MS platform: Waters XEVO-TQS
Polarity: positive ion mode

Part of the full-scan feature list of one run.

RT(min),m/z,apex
8.58,543.597,4.6e7
8.58,99.996,4.5e7
8.58,100.060,4.5e7
8.58,761.137,4.2e7
8.58,849.226,4.1e7
8.58,805.438,4.0e7
8.58,760.945,3.7e7
8.62,397.366,7.7e7
8.62,397.494,7.4e7
8.62,99.868,5.5e7
8.62,397.622,5.4e7
8.62,100.188,4.7e7
8.62,543.469,4.6e7
8.62,761.009,4.1e7
8.62,565.301,4.0e7
8.65,397.046,7.3e7
8.65,499.358,5.0e7
8.65,848.010,4.8e7
8.65,499.550,4.7e7
8.72,551.408,6.3e7
8.75,497.501,1.1e8
8.75,541.228,9.0e7
8.75,541.293,8.4e7
8.75,541.356,8.0e7
8.75,541.420,7.9e7
8.75,551.472,5.8e7
8.82,253.940,7.5e7
8.82,254.068,7.0e7
8.82,254.132,5.9e7
8.85,455.181,8.4e7
8.85,455.117,8.4e7
8.85,565.429,8.2e7
8.85,565.557,8.1e7
8.85,565.301,7.9e7
8.85,565.493,7.8e7
8.85,565.621,7.7e7
8.85,565.365,7.2e7
8.85,565.237,7.0e7
8.85,565.749,6.7e7
8.85,565.685,6.6e7
